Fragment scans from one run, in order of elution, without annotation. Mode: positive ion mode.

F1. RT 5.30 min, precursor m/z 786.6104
184.072 : 1000
185.078 : 82
767.636 : 31
786.599 : 170

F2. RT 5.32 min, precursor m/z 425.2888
106.060 : 66
187.167 : 64
295.154 : 50
300.150 : 54
369.319 : 76
377.348 : 54
387.221 : 52
391.352 : 60
409.374 : 62
425.290 : 1000

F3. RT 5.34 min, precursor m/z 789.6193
184.072 : 1000
185.071 : 67
785.644 : 48
786.599 : 169
787.607 : 151
789.620 : 128

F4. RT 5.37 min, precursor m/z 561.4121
124.087 : 83
209.085 : 95
281.292 : 88
282.281 : 204
310.311 : 494
339.258 : 159
543.400 : 97
559.397 : 161
559.524 : 202
561.418 : 1000

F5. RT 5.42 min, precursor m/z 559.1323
123.117 : 54
224.065 : 61
247.173 : 78
279.223 : 46
281.170 : 47
283.189 : 46
301.211 : 64
360.226 : 49
371.099 : 46
559.128 : 1000

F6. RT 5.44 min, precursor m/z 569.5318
283.280 : 131
284.287 : 82
317.245 : 119
551.517 : 91
552.537 : 98
566.571 : 157
567.298 : 85
567.383 : 185
567.584 : 80
569.530 : 1000

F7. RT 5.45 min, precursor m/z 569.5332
81.075 : 52
167.126 : 46
310.310 : 58
311.302 : 47
455.386 : 59
527.325 : 64
551.513 : 73
552.520 : 100
566.572 : 204
569.531 : 1000

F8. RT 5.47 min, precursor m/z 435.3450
113.094 : 104
145.105 : 90
149.026 : 136
207.131 : 95
305.137 : 283
306.133 : 150
321.151 : 133
354.291 : 101
415.328 : 95
435.341 : 1000

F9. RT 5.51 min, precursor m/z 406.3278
119.086 : 84
284.223 : 116
311.284 : 110
360.314 : 299
361.330 : 113
371.232 : 96
388.190 : 87
398.353 : 90
404.330 : 206
406.323 : 1000

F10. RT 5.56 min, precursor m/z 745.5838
341.302 : 203
381.297 : 512
382.302 : 1000
383.303 : 619
384.309 : 165
385.236 : 140
387.275 : 630
387.777 : 213
388.272 : 229
566.433 : 256

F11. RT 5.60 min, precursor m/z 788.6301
184.072 : 1000
185.075 : 62
786.607 : 169

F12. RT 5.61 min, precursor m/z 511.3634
175.990 : 47
184.948 : 52
201.012 : 64
296.075 : 53
391.196 : 45
405.071 : 47
465.385 : 48
480.219 : 47
509.274 : 53
511.364 : 1000

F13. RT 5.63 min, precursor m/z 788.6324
184.073 : 1000
185.076 : 95
786.601 : 198

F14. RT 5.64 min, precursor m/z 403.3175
90.979 : 80
167.919 : 102
261.855 : 100
311.005 : 115
359.790 : 83
378.267 : 93
384.327 : 83
387.328 : 135
401.175 : 115
403.317 : 1000

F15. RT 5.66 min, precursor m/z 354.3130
79.027 : 167
131.089 : 150
147.085 : 227
295.286 : 185
313.295 : 307
331.302 : 1000
332.302 : 449
333.306 : 165
349.306 : 152
354.317 : 224

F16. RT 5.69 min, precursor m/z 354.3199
77.009 : 213
89.033 : 105
99.064 : 162
127.095 : 97
139.158 : 92
295.285 : 132
313.292 : 485
331.299 : 1000
349.311 : 178
354.320 : 364

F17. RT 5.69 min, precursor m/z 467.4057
138.065 : 88
311.018 : 96
331.866 : 82
337.125 : 104
399.787 : 88
426.246 : 110
431.395 : 99
464.235 : 113
465.195 : 93
465.389 : 1000

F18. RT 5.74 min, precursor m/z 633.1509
223.065 : 32
224.066 : 36
227.035 : 26
355.066 : 32
357.057 : 37
371.098 : 52
372.103 : 61
373.097 : 73
374.098 : 37
633.151 : 1000

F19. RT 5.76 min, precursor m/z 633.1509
275.276 : 42
331.099 : 214
332.082 : 45
332.106 : 98
343.100 : 49
344.110 : 103
357.068 : 115
630.237 : 96
631.449 : 154
633.147 : 1000

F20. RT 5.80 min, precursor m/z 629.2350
199.118 : 57
283.267 : 54
331.102 : 1000
332.106 : 265
341.013 : 54
343.103 : 383
344.108 : 50
391.200 : 75
627.442 : 85
629.236 : 513

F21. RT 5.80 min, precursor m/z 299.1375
83.090 : 105
148.073 : 92
185.107 : 122
211.087 : 120
225.100 : 115
226.109 : 87
239.116 : 133
271.139 : 168
282.162 : 89
299.135 : 1000

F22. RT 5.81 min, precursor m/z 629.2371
121.016 : 83
274.190 : 90
331.101 : 1000
332.112 : 163
341.019 : 87
343.102 : 653
344.101 : 134
391.192 : 116
627.434 : 87
629.233 : 618

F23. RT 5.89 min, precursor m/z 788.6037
184.072 : 1000
185.076 : 64
617.474 : 34
619.498 : 46
786.600 : 178
788.615 : 122

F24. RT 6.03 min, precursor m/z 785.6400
184.072 : 1000
185.075 : 58
619.493 : 59
785.644 : 50

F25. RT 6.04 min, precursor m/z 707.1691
223.062 : 31
224.067 : 50
281.058 : 34
299.061 : 35
356.063 : 32
357.075 : 34
371.106 : 33
373.088 : 37
641.455 : 33
707.169 : 1000

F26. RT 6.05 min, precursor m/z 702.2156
207.032 : 306
223.064 : 287
299.059 : 339
355.071 : 816
357.074 : 258
371.095 : 1000
372.105 : 355
429.092 : 423
445.123 : 512
559.515 : 371

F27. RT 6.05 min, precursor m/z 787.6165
184.073 : 1000
185.076 : 47
619.497 : 48
785.663 : 73
787.605 : 92

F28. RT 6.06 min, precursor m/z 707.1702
224.060 : 27
225.062 : 24
341.022 : 21
356.072 : 19
371.099 : 51
373.102 : 53
374.096 : 23
375.093 : 20
447.128 : 20
707.167 : 1000

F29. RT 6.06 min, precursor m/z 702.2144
223.064 : 291
297.081 : 259
341.014 : 520
355.068 : 794
356.072 : 307
359.031 : 424
371.100 : 1000
372.105 : 456
429.095 : 536
445.118 : 605

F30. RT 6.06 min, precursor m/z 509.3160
82.945 : 110
121.100 : 133
172.856 : 107
217.169 : 123
263.166 : 123
444.342 : 107
473.326 : 159
493.430 : 94
506.481 : 110
509.317 : 1000

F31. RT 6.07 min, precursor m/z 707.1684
281.046 : 33
287.002 : 38
341.015 : 35
371.103 : 64
373.103 : 121
430.087 : 32
431.095 : 41
447.105 : 34
705.520 : 39
707.169 : 1000

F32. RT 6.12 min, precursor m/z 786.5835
184.072 : 1000
185.075 : 46

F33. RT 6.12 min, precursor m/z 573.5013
135.107 : 134
184.068 : 116
193.157 : 127
264.142 : 116
300.261 : 123
325.264 : 134
328.830 : 130
430.966 : 147
571.440 : 202
573.499 : 1000

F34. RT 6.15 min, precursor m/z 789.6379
184.073 : 1000
786.603 : 209
787.043 : 62
787.604 : 67

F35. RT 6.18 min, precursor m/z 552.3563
96.925 : 55
137.062 : 56
186.887 : 60
282.278 : 100
290.853 : 62
430.061 : 59
535.487 : 54
550.451 : 72
550.542 : 64
550.629 : 1000

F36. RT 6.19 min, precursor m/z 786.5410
184.073 : 1000
185.076 : 75
219.169 : 36
786.552 : 77

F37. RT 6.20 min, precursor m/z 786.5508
184.072 : 1000

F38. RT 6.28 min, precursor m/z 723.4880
365.137 : 31
439.202 : 40
495.254 : 34
552.328 : 51
607.385 : 89
607.426 : 37
663.455 : 108
685.435 : 1000
686.438 : 382
687.445 : 68

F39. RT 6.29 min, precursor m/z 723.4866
551.325 : 93
608.401 : 61
663.453 : 120
664.464 : 62
685.435 : 1000
686.440 : 247
687.441 : 45

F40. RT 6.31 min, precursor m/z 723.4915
551.328 : 70
607.400 : 52
663.458 : 122
664.463 : 39
685.435 : 1000
686.436 : 345
687.446 : 52

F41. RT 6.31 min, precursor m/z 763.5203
101.072 : 1000
104.068 : 138
184.073 : 634
258.832 : 118
452.867 : 130
585.207 : 124
647.558 : 166
698.042 : 135
760.579 : 225
761.586 : 214

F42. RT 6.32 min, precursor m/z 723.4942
495.261 : 48
551.333 : 75
552.327 : 44
607.389 : 90
608.393 : 58
663.448 : 129
664.456 : 53
685.435 : 1000
686.442 : 258

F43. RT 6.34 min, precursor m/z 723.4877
184.078 : 35
495.264 : 58
551.331 : 84
607.391 : 74
608.388 : 31
663.455 : 130
664.451 : 79
685.435 : 1000
686.436 : 404
687.440 : 58

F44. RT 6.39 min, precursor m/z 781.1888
107.964 : 47
184.071 : 361
266.995 : 52
355.067 : 52
356.072 : 76
357.065 : 57
371.095 : 117
371.127 : 80
504.106 : 64
781.186 : 1000

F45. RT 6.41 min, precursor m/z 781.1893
184.072 : 114
281.048 : 63
355.071 : 82
356.069 : 59
357.063 : 65
371.100 : 54
372.104 : 69
373.104 : 58
445.117 : 82
781.190 : 1000

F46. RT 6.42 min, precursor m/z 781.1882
124.088 : 71
184.072 : 282
355.070 : 93
360.028 : 58
371.100 : 104
372.104 : 104
373.099 : 108
429.083 : 54
445.119 : 50
781.190 : 1000

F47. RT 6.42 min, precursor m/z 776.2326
184.071 : 384
223.063 : 312
341.021 : 293
355.072 : 981
357.064 : 421
359.023 : 421
371.105 : 1000
429.087 : 361
431.090 : 376
445.121 : 417

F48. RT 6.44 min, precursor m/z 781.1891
184.072 : 198
223.061 : 66
356.068 : 75
371.092 : 76
372.095 : 143
429.095 : 93
430.104 : 66
446.123 : 83
663.445 : 80
781.191 : 1000

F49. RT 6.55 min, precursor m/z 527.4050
80.950 : 104
191.896 : 121
198.862 : 184
232.959 : 112
254.905 : 107
255.183 : 107
256.818 : 126
315.193 : 101
525.291 : 101
527.404 : 1000

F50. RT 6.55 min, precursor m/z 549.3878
206.897 : 199
241.076 : 222
285.029 : 187
299.348 : 234
391.008 : 251
445.308 : 205
469.991 : 175
546.854 : 187
547.738 : 193
549.395 : 1000

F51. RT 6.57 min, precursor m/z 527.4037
80.948 : 54
164.919 : 37
190.900 : 65
208.890 : 36
257.138 : 46
440.305 : 38
510.412 : 55
511.453 : 37
525.430 : 105
527.400 : 1000

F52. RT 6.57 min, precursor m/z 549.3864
123.106 : 172
179.071 : 193
198.859 : 146
211.026 : 151
226.955 : 208
234.144 : 219
276.814 : 224
282.811 : 214
450.436 : 156
549.388 : 1000

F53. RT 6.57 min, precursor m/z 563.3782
80.949 : 348
82.945 : 348
281.298 : 214
336.038 : 135
527.401 : 1000
528.418 : 324
529.414 : 272
545.534 : 155
560.520 : 321
561.398 : 148

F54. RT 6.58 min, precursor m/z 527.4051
82.946 : 88
184.889 : 53
190.904 : 108
191.899 : 55
371.917 : 100
423.965 : 53
426.374 : 53
489.464 : 57
524.610 : 88
527.402 : 1000

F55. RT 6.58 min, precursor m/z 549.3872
117.957 : 1000
263.089 : 950
277.214 : 875
298.341 : 925
315.914 : 925
420.209 : 850
463.305 : 825
471.168 : 925
472.732 : 900
508.949 : 875

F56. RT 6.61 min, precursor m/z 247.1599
80.949 : 54
124.086 : 1000
125.086 : 143
129.985 : 75
148.089 : 54
150.959 : 46
163.962 : 43
165.106 : 55
206.140 : 141
247.162 : 229

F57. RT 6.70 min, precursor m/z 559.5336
160.911 : 805
239.084 : 829
255.139 : 1000
258.819 : 853
269.150 : 829
330.852 : 877
333.134 : 951
344.811 : 902
346.907 : 877
408.771 : 829

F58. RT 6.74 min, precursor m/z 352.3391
75.027 : 128
93.037 : 88
99.063 : 87
111.117 : 81
119.089 : 62
127.094 : 86
147.118 : 56
329.323 : 1000
330.326 : 278
352.340 : 549

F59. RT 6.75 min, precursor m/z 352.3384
75.027 : 142
87.063 : 87
105.071 : 86
119.089 : 66
127.092 : 68
311.312 : 95
329.323 : 1000
330.323 : 156
347.339 : 81
352.338 : 417

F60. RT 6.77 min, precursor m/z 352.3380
75.027 : 141
105.073 : 83
127.092 : 75
145.103 : 83
171.156 : 76
311.312 : 108
329.321 : 1000
330.326 : 295
331.327 : 70
352.339 : 479

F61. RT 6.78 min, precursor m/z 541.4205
187.993 : 94
206.895 : 128
226.947 : 92
256.818 : 111
282.288 : 169
283.295 : 114
300.319 : 144
330.844 : 106
373.198 : 161
541.423 : 1000

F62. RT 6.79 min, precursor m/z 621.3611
218.914 : 177
269.939 : 161
331.955 : 254
395.963 : 133
477.986 : 297
540.006 : 1000
558.017 : 133
561.391 : 142
563.410 : 390
621.364 : 511

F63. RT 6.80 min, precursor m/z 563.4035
217.031 : 125
271.035 : 125
280.954 : 154
284.296 : 119
303.234 : 151
330.851 : 122
368.996 : 129
560.514 : 257
561.322 : 407
563.407 : 1000

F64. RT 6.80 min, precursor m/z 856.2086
223.064 : 72
322.891 : 70
356.069 : 115
357.069 : 110
359.027 : 79
371.098 : 77
372.098 : 128
373.094 : 149
818.217 : 89
856.202 : 1000

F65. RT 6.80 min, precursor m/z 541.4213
107.967 : 107
256.258 : 110
283.277 : 138
300.315 : 115
334.973 : 129
337.967 : 98
366.137 : 107
395.161 : 126
538.545 : 126
541.418 : 1000

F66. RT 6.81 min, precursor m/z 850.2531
223.063 : 228
281.053 : 362
299.062 : 230
355.070 : 1000
357.074 : 161
359.022 : 326
371.099 : 726
429.090 : 243
430.095 : 152
445.119 : 475

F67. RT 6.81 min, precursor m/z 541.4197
123.041 : 131
210.894 : 142
251.896 : 136
282.270 : 98
282.301 : 119
283.282 : 107
435.814 : 107
457.335 : 110
487.066 : 128
541.416 : 1000

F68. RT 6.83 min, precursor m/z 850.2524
281.052 : 389
299.068 : 451
355.069 : 1000
371.104 : 743
372.091 : 332
429.085 : 909
430.074 : 303
445.118 : 434
446.119 : 383
679.867 : 297

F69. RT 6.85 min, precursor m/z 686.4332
148.976 : 214
286.990 : 241
309.167 : 386
351.828 : 262
547.363 : 241
553.425 : 248
566.305 : 248
615.729 : 262
682.860 : 228
686.437 : 1000

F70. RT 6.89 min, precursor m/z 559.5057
123.042 : 411
138.062 : 544
175.034 : 467
196.862 : 1000
226.954 : 411
256.818 : 667
274.266 : 400
328.728 : 389
357.070 : 433
525.400 : 489

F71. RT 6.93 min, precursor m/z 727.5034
200.996 : 164
272.979 : 103
303.792 : 147
585.110 : 106
599.821 : 100
685.432 : 1000
686.453 : 795
687.451 : 191
689.883 : 103
725.489 : 109

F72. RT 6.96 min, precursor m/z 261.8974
82.947 : 865
132.984 : 703
171.042 : 757
175.997 : 973
202.029 : 540
220.133 : 1000
245.098 : 595

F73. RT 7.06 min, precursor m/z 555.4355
216.920 : 133
226.945 : 85
314.987 : 85
369.792 : 121
418.205 : 81
552.641 : 277
553.284 : 88
553.339 : 88
553.376 : 90
555.434 : 1000

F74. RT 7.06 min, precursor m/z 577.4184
80.950 : 106
158.963 : 113
319.928 : 106
351.888 : 109
516.363 : 109
552.159 : 113
574.487 : 113
574.523 : 119
575.486 : 133
577.423 : 1000

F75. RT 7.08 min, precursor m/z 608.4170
97.996 : 110
134.015 : 107
162.997 : 125
175.033 : 104
268.827 : 107
271.950 : 135
342.312 : 138
393.056 : 122
437.184 : 107
608.417 : 1000

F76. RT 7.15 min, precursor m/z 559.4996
190.891 : 734
206.872 : 800
208.893 : 800
223.881 : 934
226.957 : 1000
274.920 : 934
317.840 : 823
333.005 : 778
525.419 : 734
536.861 : 756

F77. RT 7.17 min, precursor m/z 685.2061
80.949 : 1000
216.925 : 627
221.083 : 518
257.956 : 434
360.025 : 494
419.193 : 518
421.686 : 446
486.994 : 494
566.960 : 458
569.389 : 952

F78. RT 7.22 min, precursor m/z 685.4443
80.952 : 523
137.042 : 800
216.924 : 800
239.087 : 538
431.005 : 800
484.842 : 631
569.384 : 892
570.449 : 631
614.293 : 538
683.424 : 1000

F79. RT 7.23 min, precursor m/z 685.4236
107.956 : 90
125.136 : 95
135.001 : 97
216.102 : 155
294.931 : 109
430.106 : 95
526.521 : 119
678.463 : 141
683.454 : 102
685.434 : 1000

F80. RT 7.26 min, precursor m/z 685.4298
80.950 : 459
165.051 : 459
216.914 : 1000
273.096 : 487
315.038 : 459
334.981 : 648
462.983 : 487
515.306 : 689
618.664 : 527
622.792 : 487

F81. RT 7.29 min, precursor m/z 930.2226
210.888 : 266
293.173 : 273
323.972 : 336
357.064 : 294
373.088 : 350
420.890 : 321
430.086 : 468
516.950 : 287
633.812 : 259
930.229 : 1000

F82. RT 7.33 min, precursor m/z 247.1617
80.949 : 136
124.088 : 1000
125.089 : 45
148.088 : 50
178.054 : 38
206.144 : 44
247.163 : 203

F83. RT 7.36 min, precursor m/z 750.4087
206.891 : 108
208.882 : 79
387.850 : 106
522.938 : 77
693.348 : 148
709.377 : 1000
710.386 : 381
711.388 : 458
711.878 : 84
712.378 : 128

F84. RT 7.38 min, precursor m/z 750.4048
189.056 : 95
218.921 : 101
541.685 : 108
553.384 : 86
693.349 : 150
695.336 : 108
709.383 : 1000
710.384 : 673
711.378 : 482
712.383 : 265

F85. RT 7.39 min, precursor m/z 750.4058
339.180 : 55
361.797 : 71
695.348 : 121
697.349 : 55
709.376 : 1000
710.381 : 433
711.382 : 453
712.394 : 80
747.584 : 67
748.555 : 60

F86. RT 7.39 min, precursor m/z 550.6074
161.011 : 592
193.018 : 735
292.959 : 653
298.340 : 816
332.868 : 1000
347.016 : 653
483.994 : 633
511.279 : 571
547.354 : 775
548.444 : 653

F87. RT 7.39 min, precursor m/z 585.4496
80.950 : 389
216.923 : 690
222.020 : 319
228.898 : 301
242.941 : 301
388.714 : 363
408.751 : 257
448.994 : 407
519.363 : 372
585.450 : 1000

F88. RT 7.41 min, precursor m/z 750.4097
226.959 : 122
359.012 : 119
464.246 : 152
693.354 : 273
694.364 : 128
696.335 : 128
709.385 : 1000
710.392 : 951
711.383 : 860
712.395 : 428

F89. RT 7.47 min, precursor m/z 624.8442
90.981 : 48
119.086 : 48
186.965 : 59
216.920 : 70
229.923 : 53
248.917 : 48
371.973 : 72
540.000 : 126
622.028 : 1000
623.028 : 344

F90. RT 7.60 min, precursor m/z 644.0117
90.900 : 104
198.940 : 112
276.774 : 112
278.824 : 117
355.254 : 128
449.754 : 128
489.757 : 110
520.684 : 107
572.165 : 102
644.014 : 1000

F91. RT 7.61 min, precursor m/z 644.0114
98.987 : 96
230.887 : 82
232.931 : 77
246.856 : 99
287.775 : 115
293.023 : 77
316.880 : 104
486.690 : 101
535.267 : 107
644.013 : 1000

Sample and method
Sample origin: Homo sapiens
Mass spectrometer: maXis
Data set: DrugMetabolism
